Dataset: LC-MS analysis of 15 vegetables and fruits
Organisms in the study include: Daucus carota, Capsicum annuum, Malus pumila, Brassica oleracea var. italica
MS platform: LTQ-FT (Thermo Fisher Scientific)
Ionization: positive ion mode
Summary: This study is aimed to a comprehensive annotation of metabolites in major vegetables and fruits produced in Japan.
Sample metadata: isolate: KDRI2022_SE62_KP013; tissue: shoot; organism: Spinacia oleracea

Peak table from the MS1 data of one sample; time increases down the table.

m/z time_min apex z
700.636 10.92 1.3e5 -
532.714 10.92 1.3e5 -
716.610 10.92 1.1e5 -
868.559 10.92 9.2e4 -
784.596 10.92 8.8e4 -
768.621 10.92 5.2e4 -
521.898 10.92 2.0e4 -
429.240 10.99 2.1e4 -
932.594 11.06 8.7e4 -
190.912 11.06 7.4e4 -
258.899 11.06 4.7e4 -
530.749 11.06 3.8e4 -
399.911 11.06 3.3e4 -
846.630 11.10 1.9e5 -
796.614 11.10 1.8e5 -
878.577 11.10 1.7e5 -
880.575 11.10 1.7e5 -
444.794 11.10 1.5e5 -
948.561 11.10 1.4e5 -
848.626 11.10 1.4e5 -
426.822 11.10 1.2e5 -
764.671 11.10 1.1e5 -
680.705 11.10 1.0e5 -
546.728 11.10 9.2e4 -
360.833 11.10 8.9e4 -
342.861 11.10 7.2e4 -
630.689 11.10 7.1e4 -
512.782 11.10 7.0e4 -
276.871 11.10 7.0e4 -
782.638 11.10 6.4e4 -
882.566 11.10 5.9e4 -
462.766 11.10 5.4e4 -
846.073 11.10 3.0e4 -
611.953 11.16 2.6e4 -
532.723 11.22 1.5e5 -
634.657 11.22 1.4e5 -
802.580 11.22 1.2e5 -
720.626 11.29 1.9e5 -
632.657 11.29 1.7e5 -
466.734 11.29 1.4e5 -
326.844 11.29 1.3e5 -
548.696 11.29 1.2e5 -
758.579 11.29 9.8e4 -
202.030 11.29 8.3e4 -
610.568 11.29 4.7e4 -
671.965 11.34 8.5e4 -
208.884 11.40 8.6e4 -
839.171 11.40 4.8e4 -
966.124 11.48 4.9e4 -
614.738 11.55 1.6e5 -
964.818 11.55 1.1e5 -
615.789 11.55 9.2e4 -
967.420 11.55 9.0e4 -
750.203 11.63 1.7e5 -
843.093 11.63 1.7e5 -
748.640 11.63 1.5e5 -
671.961 11.77 8.7e4 -
839.165 11.77 6.2e4 -
611.604 11.77 3.6e4 -
725.280 11.83 1.5e5 -
184.073 11.83 1.1e5 -
171.076 11.83 6.2e4 -
964.825 11.88 1.1e5 -
676.598 11.88 4.2e4 -
756.293 11.93 5.7e4 -
610.566 11.93 5.3e4 -
635.167 11.96 7.6e4 -
651.244 11.99 1.7e5 -
674.482 11.99 1.0e5 -
291.129 12.03 9.2e4 -
320.965 12.08 5.4e4 -
543.132 12.08 5.2e4 -
617.170 12.08 5.1e4 -
417.159 12.29 8.6e4 1
148.060 12.29 8.3e4 -
490.176 12.29 5.7e4 -
324.114 12.36 7.3e4 -
669.125 12.36 2.3e4 -
280.124 12.47 6.8e4 -
219.026 12.47 3.6e4 -
593.214 12.53 7.5e4 -
177.061 12.59 1.1e5 -
215.017 12.59 7.7e4 -
843.093 12.66 1.7e5 -
465.049 12.66 1.6e5 -
967.424 12.66 1.0e5 -
670.705 12.66 8.3e4 -
846.066 12.66 5.7e4 -
429.027 12.66 4.8e4 -
750.983 12.66 4.7e4 -
677.021 12.71 1.8e5 -
750.202 12.71 1.8e5 -
614.739 12.71 1.8e5 -
674.480 12.71 1.5e5 -
747.084 12.71 1.4e5 -
671.960 12.71 1.4e5 -
118.086 12.71 1.3e5 -
612.644 12.71 1.3e5 -
613.688 12.71 1.3e5 -
390.200 12.71 1.2e5 -
273.121 12.71 1.1e5 -
964.819 12.71 1.1e5 -
959.670 12.71 1.0e5 -
610.565 12.71 7.7e4 -
1127.642 12.71 7.0e4 -
675.323 12.71 5.8e4 -
846.079 12.71 5.6e4 -
676.594 12.71 4.5e4 -
615.791 12.75 6.9e4 -
252.973 12.75 3.2e4 -
491.182 12.81 4.6e4 -
353.084 12.81 3.3e4 -
323.073 12.86 1.0e5 -
431.160 12.86 6.9e4 -
681.229 12.90 1.3e5 -
635.180 12.90 9.8e4 -
255.107 12.90 3.2e4 -
861.292 12.96 1.1e5 -
292.169 12.96 3.2e4 -
276.119 13.00 1.9e5 -
618.234 13.00 1.4e5 -
370.171 13.00 5.6e4 -
748.641 13.00 4.0e4 -
448.167 13.00 3.4e4 -
544.198 13.00 2.9e4 -
279.047 13.00 1.8e4 -
441.100 13.00 1.7e4 -
1122.350 13.00 1.6e4 -
783.214 13.06 1.5e5 1
1065.310 13.06 1.5e5 1
490.177 13.06 1.1e5 -
475.176 13.06 9.7e4 -
432.170 13.06 8.3e4 -
620.240 13.06 7.2e4 -
522.202 13.06 7.0e4 -
487.165 13.06 6.8e4 -
343.123 13.06 6.1e4 -
462.180 13.06 5.4e4 -
489.192 13.06 4.8e4 -
885.247 13.06 4.4e4 -
1044.384 13.06 4.3e4 -
962.238 13.06 4.2e4 -
685.235 13.06 3.5e4 -
738.150 13.06 3.5e4 -
289.091 13.06 3.2e4 -
707.221 13.09 6.8e4 -
365.104 13.09 6.8e4 -
800.300 13.09 6.1e4 -
416.176 13.09 5.9e4 -
739.159 13.09 4.3e4 -
846.306 13.14 1.6e5 1
476.194 13.14 8.4e4 -
162.076 13.14 7.0e4 -
674.261 13.14 6.6e4 -
381.044 13.14 1.5e4 -
268.085 13.14 1.5e4 -
824.146 13.18 1.2e5 1
332.144 13.18 2.3e4 -
1127.620 13.18 1.5e4 -
482.030 13.21 9.4e4 -
517.012 13.25 1.9e4 -
383.166 13.25 1.6e4 -
677.178 13.30 6.2e4 -
715.135 13.30 6.2e4 -
335.063 13.35 1.9e5 1
138.055 13.35 5.1e4 -
222.097 13.35 2.7e4 -
255.133 13.41 1.9e4 -
428.036 13.46 1.4e5 1
312.130 13.46 1.3e5 -
465.992 13.46 3.3e4 -
320.107 13.46 1.8e4 -
145.049 13.46 1.4e4 -
350.119 13.53 2.3e4 -
346.160 13.60 1.0e5 -
351.068 13.60 9.4e4 -
325.079 13.60 9.4e4 -
1027.374 13.60 5.0e4 -
330.139 13.60 1.9e4 -
448.167 13.60 1.7e4 -
629.137 13.60 1.6e4 -
571.233 13.67 8.9e4 -
609.188 13.67 6.6e4 -
189.039 13.67 1.6e4 -
485.125 13.75 2.0e4 -
484.115 13.91 1.1e5 -
670.705 13.91 7.4e4 -
337.088 13.91 7.3e4 -
610.562 13.91 6.0e4 -
561.200 13.91 4.6e4 -
365.083 13.91 2.1e4 -
612.645 13.97 1.8e5 -
747.085 13.97 1.6e5 -
748.637 13.97 1.6e5 -
964.824 13.97 1.6e5 -
671.959 13.97 1.3e5 -
959.675 13.97 1.3e5 -
653.112 13.97 1.2e5 -
841.126 13.97 9.6e4 -
846.077 13.97 9.3e4 -
615.793 13.97 9.2e4 -
611.604 13.97 8.2e4 -
235.165 13.97 6.5e4 -
385.182 14.12 2.8e4 -
364.064 14.20 4.0e4 -
198.076 14.29 6.4e4 -
402.102 14.36 1.4e5 -
484.972 14.36 6.2e4 -
222.060 14.43 7.9e4 -
237.060 14.43 7.5e4 -
447.017 14.43 4.5e4 -
280.946 14.50 2.1e4 -
492.173 14.65 5.1e4 -
381.078 14.65 3.4e4 -
150.058 14.70 1.1e5 -
540.334 14.70 1.5e4 -
959.674 14.74 1.6e4 -
260.160 14.84 2.0e4 -
268.945 14.96 1.7e4 -
553.115 15.02 3.5e4 1
690.956 15.02 1.5e4 -
460.972 15.10 7.3e4 1
532.186 15.10 1.5e4 -
219.134 15.17 1.9e4 -
750.202 15.17 1.8e4 -
438.979 15.24 1.3e5 1
210.060 15.24 1.0e5 -
409.018 15.24 9.6e4 1
423.016 15.24 6.8e4 1
437.971 15.24 6.2e4 -
631.006 15.24 5.9e4 1
615.034 15.24 3.9e4 -
310.113 15.24 3.4e4 -
843.093 15.24 1.9e4 -
683.049 15.24 1.5e4 -
599.057 15.24 1.5e4 -
193.034 15.30 6.1e4 -
305.063 15.30 1.9e4 -
215.016 15.30 1.5e4 -
245.076 15.42 4.7e4 -
321.961 16.38 1.5e4 -
555.133 16.58 1.4e4 -
259.092 17.91 1.8e4 -
750.201 18.58 1.9e4 -
696.233 18.58 1.8e4 1
962.237 18.58 1.4e4 -
747.087 18.74 1.8e4 -
673.219 18.79 3.0e4 -
674.480 18.83 2.1e4 -
615.790 18.83 1.4e4 -
964.823 18.94 1.6e4 -
778.213 19.01 1.8e4 -
524.196 19.15 1.5e4 -
363.154 19.19 1.2e5 1
656.237 19.35 2.4e4 -
826.257 19.70 2.4e4 1
786.262 20.06 1.6e4 -
450.196 20.10 5.2e4 -
297.082 20.10 1.7e4 -
478.191 20.23 1.8e5 1
750.203 20.23 4.4e4 -
748.638 20.23 3.2e4 -
967.417 20.23 2.4e4 -
278.572 20.30 1.3e5 -
673.216 20.30 6.3e4 -
677.020 20.30 4.6e4 -
614.739 20.30 4.4e4 -
674.483 20.30 4.0e4 -
612.644 20.30 3.8e4 -
747.085 20.30 3.4e4 -
671.959 20.30 2.6e4 -
615.792 20.30 2.2e4 -
165.054 20.39 4.3e4 -
582.238 20.39 4.2e4 -
675.748 20.39 3.8e4 -
843.093 20.39 3.2e4 -
223.108 20.39 1.6e4 -
459.196 20.47 2.8e4 -
964.824 20.47 2.2e4 -
959.669 20.47 1.9e4 -
670.707 20.47 1.4e4 -
332.133 20.55 1.1e5 -
464.210 20.62 3.3e4 -
506.115 20.62 2.9e4 -
199.191 20.69 4.1e4 -
371.144 20.69 3.4e4 -
420.185 20.75 2.6e4 -
348.069 20.92 1.9e4 -
748.643 21.13 1.8e4 -
132.102 21.21 2.8e4 -
321.165 21.21 2.4e4 -
748.639 21.21 1.6e4 -
1124.119 21.21 1.4e4 -
653.112 21.21 1.4e4 -
651.113 21.30 7.0e4 -
308.080 21.30 6.9e4 2
484.115 21.30 5.5e4 -
355.073 21.30 2.0e4 -
962.242 21.30 1.9e4 -
667.079 21.30 1.6e4 -
522.377 21.30 1.6e4 -
538.127 21.30 1.4e4 -
613.689 23.08 1.4e4 -
284.098 23.15 2.3e4 -
448.180 23.23 1.6e4 -
307.082 23.28 8.8e4 2
398.201 23.28 4.3e4 -
305.063 23.28 2.7e4 -
613.157 23.35 1.0e5 1
412.216 23.40 1.8e4 -
247.128 23.52 2.6e4 -
245.076 23.66 5.0e4 -
442.227 23.71 6.4e4 -
414.233 23.71 6.4e4 -
500.233 23.71 2.6e4 -
407.091 23.71 2.0e4 -
321.094 23.71 2.0e4 -
132.102 23.77 1.1e5 -
673.218 23.77 7.7e4 -
428.212 23.77 6.4e4 -
962.238 23.77 4.7e4 -
967.409 23.77 3.2e4 -
578.296 23.77 3.2e4 -
418.316 23.77 1.7e4 -
325.139 23.77 1.6e4 -
263.196 23.84 6.7e4 -
448.121 23.84 4.9e4 -
384.222 23.84 3.6e4 -
522.378 23.84 3.0e4 1
615.790 23.84 2.8e4 -
1122.345 23.84 2.1e4 -
846.068 23.84 2.1e4 -
321.165 23.90 1.4e5 -
410.201 23.90 1.2e5 -
541.259 23.90 4.8e4 -
384.186 23.90 3.6e4 -
173.128 23.90 3.2e4 -
398.201 23.95 1.8e5 1
305.063 23.95 4.6e4 -
443.230 23.95 1.4e4 -
433.182 23.99 4.5e4 -
382.207 23.99 2.8e4 -
305.169 24.05 2.1e4 -
412.217 24.05 1.5e4 -
596.254 24.22 3.7e4 -
967.419 24.30 5.6e4 -
959.673 24.30 5.2e4 -
591.238 24.30 4.2e4 -
165.054 24.36 1.6e5 -
677.019 24.36 1.5e5 -
675.749 24.36 1.3e5 -
614.738 24.36 1.3e5 -
604.246 24.36 1.2e5 -
750.203 24.36 1.2e5 -
223.107 24.36 1.1e5 -
612.643 24.36 1.0e5 -
843.092 24.36 1.0e5 -
671.962 24.36 7.8e4 -
964.825 24.36 6.7e4 -
674.480 24.36 6.1e4 -
598.145 24.36 5.0e4 -
847.066 24.36 4.4e4 -
670.709 24.36 3.6e4 -
839.165 24.36 2.8e4 -
748.641 24.43 5.8e4 -
492.206 24.43 4.5e4 -
462.195 24.43 3.8e4 -
655.161 24.43 3.7e4 -
839.153 24.43 3.4e4 -
448.181 24.43 3.2e4 -
355.150 24.43 2.9e4 -
808.834 24.43 1.6e4 -
456.150 24.49 6.6e4 -
696.232 24.53 1.1e5 -
615.791 24.57 3.2e4 -
313.175 24.57 2.3e4 -
459.195 24.61 6.5e4 -
553.115 24.61 6.1e4 -
418.133 24.61 4.2e4 -
522.376 24.61 3.2e4 -
646.253 24.68 1.6e5 1
316.079 24.68 7.8e4 -
442.227 24.68 5.8e4 -
412.217 24.68 3.7e4 -
132.102 24.73 1.5e5 -
263.196 24.73 8.7e4 -
173.128 24.73 7.5e4 -
502.248 24.73 3.8e4 -
673.220 24.77 8.4e4 -
305.170 24.77 2.5e4 -
648.269 24.82 1.5e5 -
414.232 24.82 9.0e4 -
398.201 24.82 6.9e4 -
846.058 24.82 2.6e4 -
655.168 25.05 3.8e4 -
546.275 25.05 2.1e4 -
384.222 25.18 1.6e4 -
486.217 25.25 4.7e4 -
393.079 25.33 3.3e4 -
536.195 25.33 1.5e4 -
